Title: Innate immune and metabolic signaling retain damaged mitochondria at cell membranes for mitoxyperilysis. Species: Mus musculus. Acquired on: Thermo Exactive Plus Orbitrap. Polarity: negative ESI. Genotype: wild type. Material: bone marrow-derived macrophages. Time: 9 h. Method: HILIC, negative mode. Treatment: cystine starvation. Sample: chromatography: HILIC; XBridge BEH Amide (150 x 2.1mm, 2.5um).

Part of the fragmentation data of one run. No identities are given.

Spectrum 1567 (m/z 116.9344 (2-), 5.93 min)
peak;M/Z;Relative
1;73.0291;1
2;99.9258;20
3;116.9344;100

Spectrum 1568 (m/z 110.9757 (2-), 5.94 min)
peak;M/Z;Relative
1;68.3068;1
2;79.9571;9
3;80.9650;1
4;88.4241;1
5;95.9344;1
6;95.9522;2
7;110.9758;100

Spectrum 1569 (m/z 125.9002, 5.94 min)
peak;M/Z;Relative
1;56.9798;1
2;65.9952;1
3;113.0990;1
4;125.9000;100

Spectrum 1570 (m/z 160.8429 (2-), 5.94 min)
peak;M/Z;Relative
1;78.9186;95
2;80.9166;100
3;123.9020;6
4;125.9000;12
5;160.8432;53

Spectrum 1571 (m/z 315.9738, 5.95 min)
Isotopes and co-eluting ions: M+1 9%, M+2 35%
peak;M/Z;Relative
1;64.9107;10
2;78.9186;100
3;80.9166;87
4;129.9318;14
5;147.0585;11
6;160.8432;51
7;170.9665;13
8;210.0573;14
9;214.0985;12
10;250.8826;13

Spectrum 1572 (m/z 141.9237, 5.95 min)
peak;M/Z;Relative
1;99.9259;100
2;109.9340;70
3;141.9239;31

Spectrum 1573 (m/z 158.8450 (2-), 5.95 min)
peak;M/Z;Relative
1;78.9186;100
2;116.9287;12
3;123.9022;16
4;158.8454;23

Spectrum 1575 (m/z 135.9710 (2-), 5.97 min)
peak;M/Z;Relative
1;80.9649;7
2;105.9604;3
3;109.9421;5
4;135.9711;100

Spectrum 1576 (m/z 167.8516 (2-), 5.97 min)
peak;M/Z;Relative
1;78.9186;16
2;167.8517;100

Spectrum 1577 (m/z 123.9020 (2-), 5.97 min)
peak;M/Z;Relative
1;79.9571;2
2;94.9807;1
3;95.9841;1
4;123.9022;100

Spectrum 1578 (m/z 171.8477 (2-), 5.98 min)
peak;M/Z;Relative
1;52.5900;1
2;58.2194;1
3;61.2563;1
4;64.4886;1
5;67.3307;1
6;79.7113;1
7;80.9166;18
8;88.1593;1
9;91.6329;1
10;91.7295;1
11;147.1942;1
12;171.8479;100
13;194.4400;1

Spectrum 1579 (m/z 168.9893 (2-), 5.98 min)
peak;M/Z;Relative
1;50.2990;5
2;56.2835;5
3;64.6829;6
4;71.5646;6
5;74.0551;5
6;78.9186;40
7;80.9166;73
8;87.1925;6
9;91.6329;6
10;117.0439;6
11;133.0990;6
12;148.0899;5
13;154.4482;6
14;168.9894;100

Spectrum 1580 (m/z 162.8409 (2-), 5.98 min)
peak;M/Z;Relative
1;80.9166;100
2;116.9210;8
3;162.8411;28

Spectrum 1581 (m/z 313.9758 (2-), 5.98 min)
peak;M/Z;Relative
1;78.9186;100
2;97.8678;9
3;110.0414;9
4;111.5108;10
5;130.2542;10
6;144.1888;10
7;154.9250;12
8;158.8451;65
9;182.6515;10
10;218.8368;12
11;244.8972;12
12;273.7971;12
13;297.3171;10
14;337.6606;12

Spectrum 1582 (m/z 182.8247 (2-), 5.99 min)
peak;M/Z;Relative
1;58.9977;2
2;66.5837;2
3;69.4165;2
4;78.9186;31
5;80.9166;41
6;89.7556;2
7;93.1376;3
8;100.0319;2
9;103.7361;3
10;116.6437;3
11;130.9805;3
12;138.5893;3
13;165.4104;3
14;182.8252;100

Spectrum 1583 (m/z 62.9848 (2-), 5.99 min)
peak;M/Z;Relative
1;62.9849;100
2;62.9921;36

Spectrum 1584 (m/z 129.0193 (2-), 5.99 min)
peak;M/Z;Relative
1;57.8718;5
2;69.6637;5
3;85.0293;100
4;86.8237;5
5;89.9733;5
6;95.8459;5
7;97.3052;5
8;105.4103;6
9;109.2422;4
10;118.8413;5
11;118.9594;5
12;129.0195;9
13;130.9857;6
14;143.6992;5

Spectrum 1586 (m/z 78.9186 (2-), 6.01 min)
peak;M/Z;Relative
1;78.9186;100

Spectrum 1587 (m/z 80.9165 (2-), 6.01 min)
peak;M/Z;Relative
1;80.9166;100

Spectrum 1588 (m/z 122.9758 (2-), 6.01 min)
peak;M/Z;Relative
1;64.9698;2
2;79.9571;55
3;94.9808;49
4;122.9759;100

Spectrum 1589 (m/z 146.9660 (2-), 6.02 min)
peak;M/Z;Relative
1;61.9879;100

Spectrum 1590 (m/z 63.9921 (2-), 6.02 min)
peak;M/Z;Relative
1;63.9921;100

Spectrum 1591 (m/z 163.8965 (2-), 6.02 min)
peak;M/Z;Relative
1;61.9879;47
2;78.9186;100
3;163.8967;19

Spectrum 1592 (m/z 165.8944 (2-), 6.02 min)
peak;M/Z;Relative
1;61.9879;47
2;80.9166;100
3;165.8948;25

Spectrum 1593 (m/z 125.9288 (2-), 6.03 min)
peak;M/Z;Relative
1;63.8066;2
2;69.8552;2
3;79.4125;2
4;81.3754;2
5;87.5977;2
6;91.6334;4
7;94.0098;2
8;110.0465;2
9;115.9046;2
10;117.3765;2
11;118.0274;2
12;125.9290;100
13;137.0793;2
14;144.4205;2

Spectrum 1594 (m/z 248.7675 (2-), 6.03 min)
peak;M/Z;Relative
1;88.1701;6
2;90.5252;6
3;103.1668;6
4;109.2151;7
5;127.7402;6
6;131.3241;6
7;163.8966;6
8;167.8517;69
9;169.8498;100
10;175.1506;6
11;193.5946;7
12;222.6835;6
13;231.3580;6
14;255.3320;6

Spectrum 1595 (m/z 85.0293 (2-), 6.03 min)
peak;M/Z;Relative
1;56.2869;10
2;57.1524;10
3;60.1626;12
4;61.6064;11
5;65.4063;13
6;69.5703;13
7;74.2735;11
8;78.1223;11
9;85.0293;100

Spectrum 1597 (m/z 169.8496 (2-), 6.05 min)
peak;M/Z;Relative
1;78.9186;5
2;80.9166;11
3;169.8498;100

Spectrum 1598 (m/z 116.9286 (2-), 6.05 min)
peak;M/Z;Relative
1;73.0292;1
2;99.9259;12
3;116.9287;100

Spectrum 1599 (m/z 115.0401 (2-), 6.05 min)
peak;M/Z;Relative
1;71.0135;5
2;71.0499;100
3;97.0295;14
4;115.0402;64

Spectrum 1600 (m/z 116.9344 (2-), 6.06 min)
peak;M/Z;Relative
1;73.0291;1
2;99.9258;22
3;116.9344;100

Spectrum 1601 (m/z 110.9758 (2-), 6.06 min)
peak;M/Z;Relative
1;79.9571;9
2;80.9649;2
3;95.9345;1
4;95.9523;2
5;110.9758;100

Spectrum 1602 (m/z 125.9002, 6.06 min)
peak;M/Z;Relative
1;125.8999;100
2;125.9290;34

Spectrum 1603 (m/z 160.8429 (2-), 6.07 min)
peak;M/Z;Relative
1;76.7590;4
2;78.9187;100
3;80.9166;98
4;87.0138;4
5;98.1673;4
6;115.5804;5
7;123.9020;25
8;125.9002;50
9;144.1395;5
10;160.8433;49

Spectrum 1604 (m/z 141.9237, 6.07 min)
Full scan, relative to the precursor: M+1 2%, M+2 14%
peak;M/Z;Relative
1;91.6324;8
2;99.9259;100
3;109.9341;58
4;141.9238;30

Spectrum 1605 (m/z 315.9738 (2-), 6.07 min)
peak;M/Z;Relative
1;78.9187;51
2;80.9165;44
3;85.5764;24
4;94.4667;24
5;102.7869;24
6;139.5249;22
7;160.8430;100
8;174.6062;27
9;190.3710;29
10;204.4315;22
11;249.1379;25
12;256.4209;23
13;327.5038;24
14;336.3994;24

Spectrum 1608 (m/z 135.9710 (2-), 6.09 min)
peak;M/Z;Relative
1;79.9570;1
2;80.9649;6
3;105.9606;2
4;109.9421;6
5;135.9711;100

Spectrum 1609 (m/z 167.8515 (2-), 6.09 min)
peak;M/Z;Relative
1;78.9186;17
2;91.6329;1
3;167.8517;100

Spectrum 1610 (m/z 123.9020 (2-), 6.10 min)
peak;M/Z;Relative
1;79.9571;2
2;80.9565;1
3;94.9808;1
4;95.9843;1
5;123.9021;100

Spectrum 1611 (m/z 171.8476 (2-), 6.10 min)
peak;M/Z;Relative
1;60.5248;2
2;63.6564;1
3;66.2551;2
4;71.9321;1
5;73.0559;1
6;80.9165;14
7;91.6340;2
8;96.7177;1
9;97.5401;1
10;107.6539;2
11;147.7768;2
12;162.4039;2
13;163.2329;1
14;171.8479;100

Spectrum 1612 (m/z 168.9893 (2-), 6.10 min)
peak;M/Z;Relative
1;50.2505;5
2;51.6788;6
3;56.9516;6
4;71.4762;5
5;75.9652;5
6;78.9187;24
7;80.9166;39
8;91.7416;6
9;96.7137;5
10;118.0226;6
11;124.5890;6
12;136.2332;7
13;168.9897;100
14;184.3278;7

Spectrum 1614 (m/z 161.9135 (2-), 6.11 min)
peak;M/Z;Relative
1;115.9208;100
2;161.9136;26

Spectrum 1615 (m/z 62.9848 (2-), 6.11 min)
peak;M/Z;Relative
1;62.9849;100
2;62.9921;34

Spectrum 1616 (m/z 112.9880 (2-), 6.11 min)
peak;M/Z;Relative
1;55.8852;6
2;61.6690;6
3;68.9954;100
4;77.0669;7
5;80.5562;6
6;83.8647;6
7;84.4979;6
8;84.9930;7
9;92.7480;7
10;95.9520;9
11;107.2015;7
12;111.4683;6
13;112.9882;11
14;120.3054;6

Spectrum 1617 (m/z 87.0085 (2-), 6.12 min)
peak;M/Z;Relative
1;59.9823;91
2;61.1627;96
3;61.4121;98
4;81.1394;96
5;103.1925;100

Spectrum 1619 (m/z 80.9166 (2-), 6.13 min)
peak;M/Z;Relative
1;80.9166;100

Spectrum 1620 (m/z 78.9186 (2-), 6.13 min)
peak;M/Z;Relative
1;78.9186;100

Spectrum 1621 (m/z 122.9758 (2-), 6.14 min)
peak;M/Z;Relative
1;64.9698;2
2;79.9571;58
3;94.9808;50
4;122.9759;100

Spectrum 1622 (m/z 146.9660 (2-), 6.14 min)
peak;M/Z;Relative
1;61.9879;100

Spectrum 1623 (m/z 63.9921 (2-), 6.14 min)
peak;M/Z;Relative
1;63.9921;100

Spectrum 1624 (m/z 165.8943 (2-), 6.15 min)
peak;M/Z;Relative
1;61.9879;54
2;80.9166;100
3;165.8945;24

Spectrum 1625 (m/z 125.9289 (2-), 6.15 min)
peak;M/Z;Relative
1;125.8999;100
2;125.9290;27

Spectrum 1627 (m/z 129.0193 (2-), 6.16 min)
peak;M/Z;Relative
1;85.0293;100
2;129.0195;9

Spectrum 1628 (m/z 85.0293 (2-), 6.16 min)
peak;M/Z;Relative
1;53.3647;11
2;53.5821;9
3;59.0691;9
4;64.2307;9
5;64.9345;11
6;66.2235;9
7;71.3593;10
8;85.0292;100
9;92.7640;10
10;94.7305;12

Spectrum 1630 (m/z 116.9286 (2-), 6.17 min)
peak;M/Z;Relative
1;73.0292;1
2;99.9258;10
3;116.9286;100

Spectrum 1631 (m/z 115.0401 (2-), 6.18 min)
peak;M/Z;Relative
1;71.0135;4
2;71.0499;100
3;97.0295;14
4;115.0401;62

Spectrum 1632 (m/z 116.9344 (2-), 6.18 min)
peak;M/Z;Relative
1;73.0291;2
2;99.9258;26
3;116.9343;100

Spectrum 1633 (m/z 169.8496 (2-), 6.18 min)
peak;M/Z;Relative
1;61.5932;1
2;78.9186;6
3;80.9166;10
4;89.9905;1
5;91.6328;1
6;106.3641;1
7;111.7101;1
8;130.7241;1
9;132.3361;1
10;132.8678;1
11;134.8654;4
12;154.7133;1
13;166.9040;1
14;169.8497;100

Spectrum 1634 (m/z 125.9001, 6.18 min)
peak;M/Z;Relative
1;125.8999;100
2;125.9290;24

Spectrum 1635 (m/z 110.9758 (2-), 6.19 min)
peak;M/Z;Relative
1;79.9571;11
2;80.9649;1
3;81.1446;1
4;95.9522;3
5;110.9758;100
6;121.7024;1
7;126.5367;1

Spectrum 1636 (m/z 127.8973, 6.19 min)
peak;M/Z;Relative
1;66.9004;1
2;92.9506;1
3;100.0426;1
4;127.8974;100

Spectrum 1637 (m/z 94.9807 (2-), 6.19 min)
peak;M/Z;Relative
1;79.9571;32
2;94.9808;100

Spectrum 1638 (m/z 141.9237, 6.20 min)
peak;M/Z;Relative
1;99.9258;100
2;109.9340;68
3;141.9238;33

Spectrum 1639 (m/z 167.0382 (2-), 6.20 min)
peak;M/Z;Relative
1;78.9185;4
2;79.9571;14
3;80.9648;2
4;88.6452;2
5;89.2281;2
6;108.9964;4
7;129.6799;2
8;133.7917;2
9;138.6149;2
10;146.7604;2
11;152.0729;2
12;160.0394;2
13;167.0385;100
14;183.7028;2

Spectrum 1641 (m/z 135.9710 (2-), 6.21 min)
peak;M/Z;Relative
1;79.9571;1
2;80.9650;6
3;105.9604;1
4;109.9421;10
5;135.9711;100

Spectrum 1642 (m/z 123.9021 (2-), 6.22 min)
peak;M/Z;Relative
1;79.9572;2
2;80.9564;1
3;94.9807;1
4;95.9842;1
5;123.9022;100

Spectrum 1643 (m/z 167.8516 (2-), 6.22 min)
peak;M/Z;Relative
1;63.6422;1
2;64.2185;1
3;67.7419;1
4;78.9186;14
5;81.9222;1
6;114.2015;1
7;115.0888;1
8;132.4830;1
9;132.8679;8
10;133.6362;1
11;148.5430;1
12;155.3782;1
13;164.5896;1
14;167.8517;100

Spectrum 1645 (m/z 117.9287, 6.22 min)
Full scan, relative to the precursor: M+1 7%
peak;M/Z;Relative
1;57.9587;1
2;100.9260;9
3;117.9288;100

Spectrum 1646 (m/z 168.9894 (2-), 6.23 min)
peak;M/Z;Relative
1;66.2129;9
2;67.1322;10
3;70.6501;9
4;78.5471;10
5;78.9183;10
6;80.9018;9
7;80.9164;12
8;88.8547;9
9;96.9328;9
10;101.5921;9
11;130.2782;12
12;146.4831;11
13;165.8297;10
14;168.9895;100

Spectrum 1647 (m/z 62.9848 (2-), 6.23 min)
peak;M/Z;Relative
1;62.9849;100
2;62.9921;34

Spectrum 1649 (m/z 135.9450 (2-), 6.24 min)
peak;M/Z;Relative
1;80.9649;46
2;105.9605;18
3;109.9421;69
4;135.9453;100

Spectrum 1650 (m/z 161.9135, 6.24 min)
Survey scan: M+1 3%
peak;M/Z;Relative
1;115.9208;100
2;161.9138;28

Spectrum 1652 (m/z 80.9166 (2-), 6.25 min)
peak;M/Z;Relative
1;80.9166;100
2;80.9649;1

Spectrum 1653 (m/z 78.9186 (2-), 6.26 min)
peak;M/Z;Relative
1;78.9186;100

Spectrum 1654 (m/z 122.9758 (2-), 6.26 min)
peak;M/Z;Relative
1;79.9571;53
2;94.9808;50
3;122.9759;100

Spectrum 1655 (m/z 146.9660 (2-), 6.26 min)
peak;M/Z;Relative
1;61.9879;100

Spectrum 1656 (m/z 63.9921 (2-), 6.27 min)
peak;M/Z;Relative
1;63.9620;1
2;63.9921;100

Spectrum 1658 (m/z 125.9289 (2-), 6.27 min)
peak;M/Z;Relative
1;125.9000;100
2;125.9290;21

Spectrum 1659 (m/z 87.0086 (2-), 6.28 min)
peak;M/Z;Relative
1;52.1420;16
2;56.5733;16
3;56.6057;18
4;58.7582;16
5;66.3437;17
6;76.2723;20
7;80.9955;22
8;81.2314;22
9;84.9599;21
10;87.0086;100
11;90.6836;21
12;91.6315;46
13;91.6343;45
14;98.0724;19

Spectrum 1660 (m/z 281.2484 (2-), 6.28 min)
peak;M/Z;Relative
1;57.6402;2
2;60.2092;2
3;62.8206;2
4;69.0820;2
5;99.7409;2
6;102.2032;2
7;114.5388;2
8;154.9256;2
9;281.2488;100

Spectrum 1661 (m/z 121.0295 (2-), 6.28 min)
peak;M/Z;Relative
1;54.4456;2
2;59.9575;2
3;68.6837;2
4;71.9956;2
5;74.0741;2
6;76.9699;5
7;77.1741;2
8;84.4874;2
9;85.4698;2
10;121.0296;100

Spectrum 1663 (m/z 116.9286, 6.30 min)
peak;M/Z;Relative
1;73.0292;1
2;99.9259;11
3;116.9286;100

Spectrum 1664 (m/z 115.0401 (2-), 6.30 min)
peak;M/Z;Relative
1;71.0135;5
2;71.0499;100
3;97.0295;15
4;115.0401;64

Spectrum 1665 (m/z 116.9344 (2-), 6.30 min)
peak;M/Z;Relative
1;73.0291;3
2;99.9258;31
3;116.9344;100

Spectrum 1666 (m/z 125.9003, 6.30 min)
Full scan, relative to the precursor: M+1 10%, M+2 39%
peak;M/Z;Relative
1;56.9799;1
2;125.8999;100

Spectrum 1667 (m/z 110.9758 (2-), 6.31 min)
peak;M/Z;Relative
1;79.9571;10
2;80.9649;1
3;95.9344;1
4;95.9523;2
5;110.9758;100
6;118.9382;1

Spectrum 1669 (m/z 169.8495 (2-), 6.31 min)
peak;M/Z;Relative
1;57.0749;1
2;78.9185;5
3;80.9166;12
4;91.6331;1
5;94.3000;1
6;126.0022;1
7;132.8679;2
8;134.8655;2
9;139.7543;1
10;140.5713;1
11;141.3615;1
12;155.5803;1
13;159.6191;1
14;169.8498;100

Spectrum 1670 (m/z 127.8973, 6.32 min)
peak;M/Z;Relative
1;54.9285;1
2;61.8972;1
3;70.0372;1
4;71.9488;1
5;86.1107;1
6;127.8975;100

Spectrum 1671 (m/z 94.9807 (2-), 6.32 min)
peak;M/Z;Relative
1;79.9571;35
2;94.9808;100

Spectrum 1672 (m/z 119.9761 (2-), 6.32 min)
peak;M/Z;Relative
1;61.9879;55
2;79.9571;51
3;119.9762;100

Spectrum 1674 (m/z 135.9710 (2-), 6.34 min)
peak;M/Z;Relative
1;79.9571;1
2;80.9650;7
3;82.9607;1
4;105.9605;2
5;109.9421;12
6;135.9711;100
